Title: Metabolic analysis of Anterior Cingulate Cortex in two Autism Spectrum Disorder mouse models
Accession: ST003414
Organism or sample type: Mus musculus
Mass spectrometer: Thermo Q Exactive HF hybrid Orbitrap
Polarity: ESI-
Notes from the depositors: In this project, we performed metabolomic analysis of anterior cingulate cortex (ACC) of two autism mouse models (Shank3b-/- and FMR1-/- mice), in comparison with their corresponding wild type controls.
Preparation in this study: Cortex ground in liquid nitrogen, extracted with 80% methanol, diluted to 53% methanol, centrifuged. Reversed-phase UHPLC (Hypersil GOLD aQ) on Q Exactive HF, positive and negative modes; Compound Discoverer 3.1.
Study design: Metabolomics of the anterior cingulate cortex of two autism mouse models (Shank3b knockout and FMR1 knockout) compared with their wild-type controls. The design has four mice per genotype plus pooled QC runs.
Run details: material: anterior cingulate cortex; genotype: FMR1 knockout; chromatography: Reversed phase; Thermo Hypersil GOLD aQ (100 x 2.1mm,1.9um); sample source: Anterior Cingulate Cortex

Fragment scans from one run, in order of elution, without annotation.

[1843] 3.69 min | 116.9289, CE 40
mz:
99.9261, 100.9262, 116.9289
RelativeIntensity:
35, 1, 100

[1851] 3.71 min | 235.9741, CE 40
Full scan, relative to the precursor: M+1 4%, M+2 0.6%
mz:
59.0140, 191.9844, 235.9741
RelativeIntensity:
100, 8, 5

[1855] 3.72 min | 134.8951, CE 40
mz:
92.0258, 99.9264, 134.8950
RelativeIntensity:
2, 6, 100

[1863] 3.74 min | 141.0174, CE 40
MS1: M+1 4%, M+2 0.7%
mz:
58.5161, 58.6107, 58.7407, 59.0141, 101.1337, 135.4893
RelativeIntensity:
10, 9, 10, 100, 11, 9

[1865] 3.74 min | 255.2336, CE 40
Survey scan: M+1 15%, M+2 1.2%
mz:
63.8078, 255.2337
RelativeIntensity:
1, 100

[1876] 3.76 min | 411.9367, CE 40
mz:
59.0140, 80.9672, 99.9264, 172.9430, 213.0438, 235.9744, 302.2873
RelativeIntensity:
100, 10, 20, 13, 12, 52, 14

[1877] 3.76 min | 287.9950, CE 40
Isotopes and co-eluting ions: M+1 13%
mz:
50.2112, 59.0140, 64.5051, 94.2327, 128.6374, 226.1944, 268.5398
RelativeIntensity:
6, 100, 7, 7, 6, 7, 7

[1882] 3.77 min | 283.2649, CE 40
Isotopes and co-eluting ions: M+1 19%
mz:
283.1730, 283.1862, 283.2650, 283.3215, 283.3389
RelativeIntensity:
1, 1, 100, 1, 1

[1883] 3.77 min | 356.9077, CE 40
mz:
59.0139, 66.8920, 172.1385, 177.9680, 184.8640, 302.3000
RelativeIntensity:
90, 47, 53, 77, 52, 100

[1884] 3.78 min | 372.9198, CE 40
mz:
53.0884, 59.0140, 70.6000, 100.2815, 127.3406, 302.3072
RelativeIntensity:
14, 100, 16, 19, 16, 20

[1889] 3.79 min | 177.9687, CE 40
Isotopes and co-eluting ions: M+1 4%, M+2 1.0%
mz:
59.0140, 90.9236
RelativeIntensity:
100, 4

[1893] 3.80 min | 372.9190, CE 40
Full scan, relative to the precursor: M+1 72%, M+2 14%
mz:
59.0140, 59.6769, 103.5285, 177.7064, 195.2870, 281.9956, 296.3596
RelativeIntensity:
100, 19, 19, 20, 19, 21, 19

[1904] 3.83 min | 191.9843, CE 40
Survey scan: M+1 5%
mz:
59.0140, 107.9269
RelativeIntensity:
100, 8

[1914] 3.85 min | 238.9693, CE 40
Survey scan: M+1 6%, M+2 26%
mz:
59.0140, 61.0183, 116.9289, 142.9249, 152.9320, 176.8954, 194.9065, 195.9064, 211.9463, 220.9032
RelativeIntensity:
100, 3, 56, 13, 4, 8, 46, 4, 5, 5

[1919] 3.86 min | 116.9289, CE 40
mz:
99.9261, 100.9263, 116.9288
RelativeIntensity:
34, 2, 100

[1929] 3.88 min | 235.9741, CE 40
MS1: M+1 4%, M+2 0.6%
mz:
59.0140, 191.9846, 235.9742
RelativeIntensity:
100, 7, 5

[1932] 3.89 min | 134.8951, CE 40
mz:
99.9260, 101.0812, 134.8950
RelativeIntensity:
4, 1, 100

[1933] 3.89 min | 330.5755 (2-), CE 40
mz:
85.5680, 98.5335, 110.2507, 114.1768, 366.0783, 567.4823
RelativeIntensity:
88, 88, 74, 78, 91, 100

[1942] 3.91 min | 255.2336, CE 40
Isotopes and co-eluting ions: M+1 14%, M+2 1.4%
mz:
255.1473, 255.2338, 255.2995
RelativeIntensity:
1, 100, 1

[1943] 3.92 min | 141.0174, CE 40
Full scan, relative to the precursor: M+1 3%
mz:
50.2281, 59.0141, 132.1895
RelativeIntensity:
11, 100, 12

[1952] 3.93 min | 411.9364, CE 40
mz:
59.0141, 188.9217, 189.8806, 233.8645, 234.9756, 235.9743, 302.2933
RelativeIntensity:
100, 12, 13, 11, 23, 68, 18

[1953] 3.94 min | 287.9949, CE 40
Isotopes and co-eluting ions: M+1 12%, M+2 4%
mz:
55.2253, 59.0140, 65.4407, 79.3722, 86.1006, 128.1860, 149.6076
RelativeIntensity:
7, 100, 8, 7, 8, 8, 8

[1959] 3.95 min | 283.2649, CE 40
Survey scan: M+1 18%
mz:
70.8155, 283.2650
RelativeIntensity:
1, 100

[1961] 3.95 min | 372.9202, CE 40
mz:
51.9706, 59.0141, 115.9210, 298.8628
RelativeIntensity:
17, 100, 23, 18

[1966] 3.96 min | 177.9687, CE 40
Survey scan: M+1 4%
mz:
59.0140, 90.9240, 91.9319, 151.9535
RelativeIntensity:
100, 5, 3, 3

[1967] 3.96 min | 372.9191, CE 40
mz:
59.0141, 108.1340, 174.9347, 194.9594
RelativeIntensity:
100, 23, 27, 27

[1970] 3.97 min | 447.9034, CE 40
mz:
100.0676, 146.1894, 154.1986, 333.1459
RelativeIntensity:
100, 85, 94, 91

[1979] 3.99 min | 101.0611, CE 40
mz:
66.0162, 101.0611
RelativeIntensity:
5, 100

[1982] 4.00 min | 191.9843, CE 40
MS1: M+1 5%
mz:
59.0140, 107.9268
RelativeIntensity:
100, 6

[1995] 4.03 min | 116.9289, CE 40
mz:
99.9261, 100.9262, 116.9288
RelativeIntensity:
32, 2, 100
